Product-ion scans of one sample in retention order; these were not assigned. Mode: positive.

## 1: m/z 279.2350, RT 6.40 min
STRONG, over 10%: m/z 122.0636 / 127.0375 / 136.9403 / 161.1355 / 172.9738 / 176.0762 / 199.9641 / 200.9376 / 209.1201 / 218.9372 / 223.0228 / 227.0232 / 230.9388 / 231.9373 / 239.8816 / 252.9453 / 259.9279 / 268.8982

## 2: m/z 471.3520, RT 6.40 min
STRONG, over 10%: m/z 104.0446 / 117.0695 / 121.1002 / 134.1059 / 135.1162 / 163.1527 / 185.1289 / 187.1494 / 189.1653 / 203.1750 / 215.1813 / 219.1729 / 251.1791 / 267.2136 / 280.1019 / 321.9863 / 356.8559 / 411.0456

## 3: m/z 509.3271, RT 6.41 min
STRONG, over 10%: m/z 104.1055 / 140.9626 / 170.0962 / 176.9937 / 191.0296 / 195.0058 / 283.0842 / 313.2693 / 361.1307 / 370.8810 / 426.2968 / 465.3456 / 467.3547 / 468.3499 / 469.1517 / 476.7387 / 507.4066 / 509.3311

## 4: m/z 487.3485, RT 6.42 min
STRONG, over 10%: m/z 173.1414 / 177.1640 / 187.1496 / 189.1692 / 191.1837 / 195.1028 / 207.1763 / 247.1750 / 255.2103 / 294.9251 / 313.2761 / 314.2835 / 322.1470 / 327.2948 / 385.1120 / 429.8239 / 430.0220 / 487.3521

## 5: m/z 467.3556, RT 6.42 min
STRONG, over 10%: m/z 121.1024 / 155.0178 / 159.1182 / 173.1349 / 194.9361 / 198.0634 / 225.1709 / 292.3605 / 327.2917 / 330.8855 / 347.2618 / 351.8832 / 354.0369 / 383.9140 / 395.3690 / 402.1808 / 465.2543 / 467.3552

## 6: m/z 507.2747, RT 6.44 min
STRONG, over 10%: m/z 140.9650 / 153.0911 / 176.9954 / 195.0043 / 269.0423 / 276.8903 / 313.2764 / 314.2824 / 315.8307 / 316.2447 / 353.8833 / 354.2803 / 362.8612 / 415.2256 / 432.8661 / 434.2600 / 467.3587 / 507.2711

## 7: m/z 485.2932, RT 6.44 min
STRONG, over 10%: m/z 98.9849 / 155.0137 / 173.0227 / 215.1871 / 229.0518 / 239.2409 / 277.1917 / 313.2780 / 314.2768 / 315.3015 / 367.1615 / 370.8932 / 396.8544 / 419.2161 / 445.8097 / 448.8193 / 485.2868
WEAK, up to 10%: m/z 369.8702

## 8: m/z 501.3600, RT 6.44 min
STRONG, over 10%: m/z 210.0882 / 214.9332 / 223.1655 / 231.0259 / 241.2119 / 257.1566 / 272.9305 / 329.9160 / 336.8711 / 342.0302 / 360.8698 / 430.8602 / 436.8394 / 437.7116 / 443.2753 / 498.3044 / 499.3825 / 501.3640

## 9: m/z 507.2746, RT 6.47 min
STRONG, over 10%: m/z 176.9928 / 195.0058 / 210.0219 / 232.9265 / 235.1582 / 269.0431 / 313.2775 / 328.8794 / 402.7957 / 418.8250 / 422.2001 / 427.3675 / 439.8294 / 461.8051 / 467.3532 / 468.3613 / 478.7919 / 507.2739

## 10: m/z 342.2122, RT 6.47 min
STRONG, over 10%: m/z 98.0992 / 116.9339 / 121.0323 / 131.0492 / 135.0455 / 138.0944 / 152.9532 / 159.0806 / 173.0621 / 181.1510 / 189.0925 / 199.1116 / 226.9243 / 265.9139 / 290.0308 / 298.8962 / 320.8837 / 329.9052

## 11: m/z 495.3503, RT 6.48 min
STRONG, over 10%: m/z 121.0998 / 133.1017 / 153.1256 / 189.1649 / 201.1661 / 203.1821 / 206.0006 / 207.1763 / 215.1764 / 259.1039 / 333.8752 / 355.2249 / 375.8883 / 427.1709 / 428.8507 / 451.3595 / 452.3129 / 495.3531

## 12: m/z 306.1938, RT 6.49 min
STRONG, over 10%: m/z 122.1010 / 149.0939 / 161.0874 / 186.0724 / 190.1641 / 193.0871 / 199.1292 / 202.1738 / 204.9080 / 205.1075 / 212.2370 / 216.1554 / 225.1600 / 245.1440 / 247.1549 / 260.9235 / 294.2010 / 304.3039

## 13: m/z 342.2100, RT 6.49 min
STRONG, over 10%: m/z 109.1071 / 116.9339 / 119.0910 / 124.0572 / 135.0441 / 171.1282 / 197.0480 / 199.0927 / 216.0784 / 216.1574 / 224.1537 / 225.1632 / 249.1582 / 277.1254 / 278.9307 / 283.1378 / 291.8992 / 318.9544

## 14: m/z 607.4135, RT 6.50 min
STRONG, over 10%: m/z 135.0540 / 313.1097 / 451.3625 / 495.3510 / 496.3531 / 497.3548 / 539.1729 / 597.3314 / 605.4142
WEAK, up to 10%: m/z 123.1235 / 216.1545 / 280.3018 / 311.1899 / 314.3259 / 427.7346 / 452.3576 / 493.3676 / 547.3368

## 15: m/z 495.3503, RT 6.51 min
STRONG, over 10%: m/z 107.0884 / 123.1153 / 189.1639 / 201.1653 / 202.1722 / 215.1834 / 217.1974 / 221.1920 / 357.1442 / 425.3510 / 451.3602 / 495.3522
WEAK, up to 10%: m/z 149.1386 / 203.1808 / 380.8551 / 388.2585 / 413.4944 / 452.3605

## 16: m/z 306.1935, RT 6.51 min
STRONG, over 10%: m/z 116.0018 / 123.1191 / 135.1184 / 156.0379 / 206.1077 / 212.9189 / 215.1725 / 216.1529 / 216.9189 / 224.1239 / 225.1604 / 226.1709 / 228.1491 / 233.1574 / 243.1663 / 247.1545 / 287.9096 / 296.9382

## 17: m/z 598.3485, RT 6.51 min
STRONG, over 10%: m/z 221.1562 / 493.3023 / 494.3091 / 511.3131 / 529.3284 / 530.3363 / 531.3373 / 532.3316 / 547.3450 / 548.3374 / 550.3459 / 557.3250 / 558.3297 / 575.3322 / 576.3342 / 593.3372 / 594.3414 / 595.3528

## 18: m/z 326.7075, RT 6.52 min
STRONG, over 10%: m/z 75.9140 / 113.9649 / 116.0027 / 117.0394 / 123.1211 / 137.1339 / 157.0339 / 161.1355 / 178.1368 / 208.1743 / 220.1492 / 222.1113 / 227.1522 / 234.1630 / 248.1787 / 262.9495 / 292.9053 / 293.9109

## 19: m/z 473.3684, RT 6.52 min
STRONG, over 10%: m/z 107.0885 / 135.1243 / 149.1323 / 163.1069 / 163.1512 / 171.1256 / 173.1354 / 177.1669 / 187.1460 / 189.1645 / 203.1818 / 205.1637 / 330.8674 / 383.2163 / 403.2232 / 409.3456 / 434.8475 / 473.3633

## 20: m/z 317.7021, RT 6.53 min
STRONG, over 10%: m/z 97.9898 / 107.0851 / 109.1054 / 119.0863 / 135.1167 / 178.1766 / 189.1690 / 215.1451 / 216.1554 / 225.1617 / 234.1686 / 238.1501 / 247.1559 / 249.0872 / 249.1481 / 256.1621 / 260.9145 / 265.1669

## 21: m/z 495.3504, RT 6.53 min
STRONG, over 10%: m/z 119.0872 / 133.0997 / 147.1158 / 167.0961 / 189.1661 / 237.1859 / 241.2058 / 300.9228 / 364.0032 / 383.1656 / 415.7231 / 417.2544 / 445.8391 / 447.8374 / 451.3590 / 452.3633 / 490.1636 / 495.3512

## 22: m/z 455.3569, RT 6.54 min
STRONG, over 10%: m/z 109.1031 / 133.1045 / 135.1187 / 137.0582 / 137.1291 / 147.1151 / 161.1303 / 177.1642 / 187.1436 / 189.1619 / 191.1850 / 203.1802 / 205.1608 / 228.1341 / 243.2066 / 247.1674 / 409.3365 / 453.3024

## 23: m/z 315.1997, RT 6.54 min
STRONG, over 10%: m/z 138.0876 / 141.0997 / 161.1322 / 163.1552 / 175.1498 / 188.1004 / 201.1067 / 216.1556 / 219.1199 / 225.1607 / 234.1675 / 235.1643 / 243.1725 / 247.1561 / 256.1648 / 258.2902 / 271.8762 / 276.0597

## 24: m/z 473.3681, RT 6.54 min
STRONG, over 10%: m/z 107.0872 / 119.0894 / 151.1177 / 175.1523 / 189.1630 / 192.1480 / 201.1642 / 203.1869 / 241.1934 / 294.8978 / 319.3135 / 327.2465 / 344.8147 / 353.3781 / 387.1730 / 393.8943 / 405.3239 / 407.0406

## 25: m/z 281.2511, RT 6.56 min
STRONG, over 10%: m/z 105.0703 / 107.0868 / 109.0650 / 109.1015 / 117.0717 / 119.0872 / 119.9597 / 161.1340 / 165.9276 / 168.9354 / 180.9100 / 185.9014 / 192.9406 / 206.8842 / 214.9332 / 215.1054 / 220.2230 / 242.9090

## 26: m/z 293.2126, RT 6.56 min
STRONG, over 10%: m/z 97.9922 / 109.1005 / 115.0093 / 119.0821 / 137.0396 / 161.0420 / 163.0840 / 184.9259 / 193.9442 / 200.9588 / 215.8883 / 220.1453 / 238.9516 / 243.8992 / 257.9327 / 260.9138 / 269.9239 / 276.9002

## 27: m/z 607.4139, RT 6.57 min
STRONG, over 10%: m/z 135.0579 / 175.0978 / 191.0461 / 217.2033 / 291.0417 / 298.1363 / 315.2015 / 340.9012 / 363.2290 / 376.1006 / 422.0733 / 446.7978 / 473.7884 / 495.3505 / 496.4048 / 534.8423 / 561.1199 / 605.4182

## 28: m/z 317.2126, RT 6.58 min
STRONG, over 10%: m/z 105.0743 / 107.0872 / 116.0661 / 133.1043 / 134.9439 / 136.9339 / 181.9125 / 194.9166 / 198.0214 / 224.1610 / 225.9839 / 226.9423 / 237.1461 / 239.1547 / 242.1122 / 269.1136 / 272.8977 / 296.9201

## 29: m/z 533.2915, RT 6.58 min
STRONG, over 10%: m/z 176.9947 / 195.0059 / 269.0413 / 270.0383 / 339.2924 / 340.2955 / 370.8354 / 441.2473 / 495.3446 / 515.2754 / 533.2975
WEAK, up to 10%: m/z 203.1767 / 259.1327 / 269.1430 / 363.8171 / 365.1546 / 435.1339 / 459.2576

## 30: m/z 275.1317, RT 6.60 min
STRONG, over 10%: m/z 123.0838 / 140.9556 / 142.0611 / 154.9431 / 163.1145 / 180.9483 / 181.0706 / 185.9096 / 192.9561 / 210.1055 / 212.9229 / 214.9219 / 228.9811 / 236.8857 / 243.9521 / 244.1573 / 253.1448 / 261.9242
